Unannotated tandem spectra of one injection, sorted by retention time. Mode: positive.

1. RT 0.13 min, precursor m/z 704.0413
{"mz_array": [645.0187, 644.0123, 602.0136], "intensity_array": [1463, 9999, 495]}

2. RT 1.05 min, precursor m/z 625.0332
{"mz_array": [623.0308, 622.0287, 540.0063, 477.9895], "intensity_array": [1638, 9999, 1160, 415]}

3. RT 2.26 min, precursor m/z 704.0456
{"mz_array": [645.0170, 644.0090, 602.0165], "intensity_array": [1008, 9999, 522]}

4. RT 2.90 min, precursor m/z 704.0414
{"mz_array": [645.0131, 644.0123, 602.0192], "intensity_array": [1359, 9999, 652]}

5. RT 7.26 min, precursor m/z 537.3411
{"mz_array": [537.3409], "intensity_array": [9999]}

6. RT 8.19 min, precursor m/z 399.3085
{"mz_array": [399.3077, 312.3019, 311.2928, 287.1207, 283.2649], "intensity_array": [9999, 446, 1578, 320, 892]}

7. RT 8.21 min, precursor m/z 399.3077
{"mz_array": [399.3092, 397.1989, 312.2989, 311.2950, 283.2658, 184.8913], "intensity_array": [7143, 448, 2585, 9999, 572, 453]}

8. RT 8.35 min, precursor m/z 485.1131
{"mz_array": [485.1118, 431.2345, 376.1762, 375.1719, 371.1602, 319.1102, 263.0480], "intensity_array": [2641, 1496, 2069, 9999, 435, 8651, 2369]}

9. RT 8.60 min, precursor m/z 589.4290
{"mz_array": [589.4316, 587.5493, 558.0206, 520.2659, 519.2627], "intensity_array": [9999, 6933, 492, 1238, 2398]}

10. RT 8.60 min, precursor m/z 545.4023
{"mz_array": [545.4037], "intensity_array": [9999]}

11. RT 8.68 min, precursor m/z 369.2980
{"mz_array": [369.2980, 283.2605, 124.0841, 44.9147], "intensity_array": [9999, 505, 442, 535]}

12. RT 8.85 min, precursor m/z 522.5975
{"mz_array": [522.5983, 64.9803], "intensity_array": [9999, 548]}

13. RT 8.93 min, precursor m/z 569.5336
{"mz_array": [569.5319, 567.3547, 552.5220, 551.5209, 317.2521, 311.3106, 310.3149, 282.2751, 197.0795, 113.0784], "intensity_array": [9999, 409, 796, 1787, 861, 587, 500, 430, 409, 761]}

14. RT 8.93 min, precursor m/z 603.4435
{"mz_array": [603.4434, 601.4999, 601.4405, 301.2197, 181.0820, 123.0424], "intensity_array": [9999, 679, 691, 509, 743, 509]}

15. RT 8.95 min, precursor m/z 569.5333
{"mz_array": [569.5333, 567.6264, 566.6215, 551.5259, 331.3037, 317.2516, 313.2924, 311.3119, 283.2812, 282.2796], "intensity_array": [9999, 862, 963, 1669, 719, 1628, 793, 1255, 1241, 1153]}

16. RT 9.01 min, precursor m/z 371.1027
{"mz_array": [369.4305, 368.4268, 299.0647, 286.0083, 285.0082, 284.2656, 283.2683, 281.0482, 268.9798, 266.9980], "intensity_array": [3840, 9999, 1023, 654, 1742, 699, 579, 679, 934, 1302]}

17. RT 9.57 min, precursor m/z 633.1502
{"mz_array": [633.1494, 361.0232, 358.0651, 357.0698, 356.0700, 355.0672, 301.0619, 299.0596, 285.0078, 223.0642], "intensity_array": [9999, 168, 172, 463, 281, 280, 287, 180, 271, 285]}

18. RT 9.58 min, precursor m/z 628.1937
{"mz_array": [359.0296, 357.0671, 356.0710, 355.0691, 299.0617, 285.0109, 281.0513, 267.0009, 225.0432, 223.0639], "intensity_array": [1836, 2450, 3674, 9999, 4348, 3193, 2494, 1853, 2406, 4475]}

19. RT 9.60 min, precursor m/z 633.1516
{"mz_array": [633.1503, 631.4426, 631.3759, 371.1615, 357.0713, 356.0712, 355.0697, 237.1081, 225.0513, 80.9485], "intensity_array": [9999, 396, 412, 577, 1554, 604, 485, 381, 400, 592]}

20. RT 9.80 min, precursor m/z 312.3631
{"mz_array": [312.3636, 184.8891, 90.0569], "intensity_array": [9999, 1211, 431]}

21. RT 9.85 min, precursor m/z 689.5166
{"mz_array": [689.5172, 687.4634, 687.3950, 686.4415, 242.8428], "intensity_array": [9999, 665, 412, 1367, 428]}

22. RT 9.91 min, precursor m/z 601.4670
{"mz_array": [601.4672, 599.9059, 599.3950, 598.8970, 598.3910, 372.1687, 371.1671, 284.8106], "intensity_array": [9999, 781, 612, 1069, 1506, 781, 818, 512]}

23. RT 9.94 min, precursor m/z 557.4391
{"mz_array": [557.4380, 555.4280, 555.3645, 554.8727, 554.4752, 554.3718, 342.7791, 190.9020, 184.8866, 123.0432], "intensity_array": [9999, 699, 623, 1612, 560, 1328, 567, 573, 1139, 579]}

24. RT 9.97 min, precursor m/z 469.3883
{"mz_array": [469.3865, 466.5336, 309.1755, 193.0844, 184.8936, 172.1142, 123.0407], "intensity_array": [9999, 998, 465, 448, 845, 482, 482]}

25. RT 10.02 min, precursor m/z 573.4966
{"mz_array": [573.4951, 344.7679, 284.8088, 283.2654, 162.9089], "intensity_array": [9999, 409, 564, 454, 389]}

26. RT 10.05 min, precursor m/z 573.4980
{"mz_array": [573.4954, 571.4203, 371.1660], "intensity_array": [9999, 518, 497]}

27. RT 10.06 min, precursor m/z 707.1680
{"mz_array": [707.1664, 705.5150, 373.0999, 361.0298, 358.0680, 357.0683, 356.0689, 355.0691, 301.0588, 299.0655], "intensity_array": [9999, 403, 223, 241, 230, 411, 389, 244, 199, 198]}

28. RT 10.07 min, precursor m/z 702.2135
{"mz_array": [429.0897, 371.1029, 359.0262, 356.0712, 355.0703, 341.0175, 299.0607, 285.0071, 281.0544, 223.0620], "intensity_array": [2265, 2473, 2778, 3581, 9999, 2485, 3562, 2021, 1826, 4416]}

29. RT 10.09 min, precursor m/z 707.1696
{"mz_array": [707.1689, 705.5092, 373.0963, 371.1673, 361.0269, 359.0350, 357.0698, 356.0685, 355.0707, 301.0569], "intensity_array": [9999, 287, 193, 194, 203, 210, 458, 247, 345, 322]}

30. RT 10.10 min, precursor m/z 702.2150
{"mz_array": [699.4758, 429.0882, 359.0299, 357.0677, 356.0710, 355.0695, 299.0628, 285.0101, 281.0533, 223.0634], "intensity_array": [1905, 2580, 4106, 2280, 3318, 9999, 4650, 2387, 2042, 3742]}

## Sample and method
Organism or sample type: Homo sapiens
Acquired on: maXis
Preparation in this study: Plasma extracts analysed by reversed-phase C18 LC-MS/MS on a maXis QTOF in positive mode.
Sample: material: blood plasma; method: C18 reversed phase, positive mode, maXis QTOF
Title: ONR - Human-Plasma - QTOF
